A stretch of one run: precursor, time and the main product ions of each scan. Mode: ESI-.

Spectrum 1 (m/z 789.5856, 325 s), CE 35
70-100%: 789.5849. 10-30%: 525.3417, 511.3639, 295.2257, 281.2463, 253.2157, 225.1127, 181.1224, 155.1068, 111.0809. 0-10%: 735.7583, 553.3721, 445.1929, 390.0139, 389.1992, 297.7541, 169.1440, 139.0062, 135.9243, 133.1587, 120.9942, 120.9538, 109.1101.

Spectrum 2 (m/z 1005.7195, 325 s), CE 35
70-100%: 281.2477. 30-70%: 824.5308, 464.2380, 435.6663, 356.0516, 279.2317, 174.1196, 167.9926. 10-30%: 101.8499.

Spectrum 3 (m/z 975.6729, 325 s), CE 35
70-100%: 255.2318. 30-70%: 790.5822, 673.5650, 448.2648, 338.8958, 294.8299, 284.8655, 220.8569, 167.9818.

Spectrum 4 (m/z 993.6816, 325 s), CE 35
70-100%: 253.2159. 30-70%: 805.9241, 738.2673, 493.6767, 346.9586, 325.1364, 321.2004, 268.2225, 188.9292, 174.8029, 137.1270, 100.9335. 10-30%: 98.9208.

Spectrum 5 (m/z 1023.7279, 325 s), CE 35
70-100%: 281.2467. 30-70%: 718.9591, 444.0517, 371.0266, 329.3972, 285.6911. 10-30%: 130.9039, 128.9489.

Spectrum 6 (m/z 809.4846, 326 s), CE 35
70-100%: 158.9745, 100.9329. 30-70%: 115.9200. 10-30%: 763.4236, 727.0592, 555.8758, 508.9310, 500.1633, 486.1565, 469.0322, 410.0496, 252.1888, 172.0128. 0-10%: 149.1117, 116.0268, 115.9237, 113.8702, 109.0413.

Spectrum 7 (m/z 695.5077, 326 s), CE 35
70-100%: 281.2469. 30-70%: 293.2104. 0-10%: 553.7141, 527.7260, 425.8842, 223.2732, 172.8228, 92.0575, 85.9840.

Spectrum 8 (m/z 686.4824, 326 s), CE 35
70-100%: 640.4219, 508.3241. 10-30%: 634.5390, 377.7820, 369.7018, 354.2527, 269.7457, 175.0871, 172.0743, 134.0396.

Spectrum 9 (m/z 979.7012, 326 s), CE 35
70-100%: 825.0809, 616.5046, 507.1918, 365.8803, 365.1690, 255.2323. 30-70%: 208.8537, 170.1402, 139.1831, 122.0893, 104.8621.

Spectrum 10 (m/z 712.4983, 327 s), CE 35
70-100%: 678.0951, 610.4022, 577.3639. 30-70%: 152.0109, 89.9618.

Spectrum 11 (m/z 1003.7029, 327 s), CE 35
70-100%: 882.3174, 281.2474. 30-70%: 939.6831, 756.8112, 359.9608, 339.2937, 171.8910, 169.8224, 165.0537, 153.1385.

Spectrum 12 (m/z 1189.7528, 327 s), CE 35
70-100%: 969.6031, 915.5959. 30-70%: 762.3309, 639.9296, 478.9482, 277.1785, 238.0898, 221.1534. 10-30%: 137.1433.

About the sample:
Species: Homo sapiens
Acquired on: Obitrap ID-X Tribrid
Clinical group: deceased body donor
Method: HILIC, negative ESI, metabolomics
Decomposition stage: Fresh
Time: 2-10 days (fresh, pre-placement)
Material: tibial bone
Project: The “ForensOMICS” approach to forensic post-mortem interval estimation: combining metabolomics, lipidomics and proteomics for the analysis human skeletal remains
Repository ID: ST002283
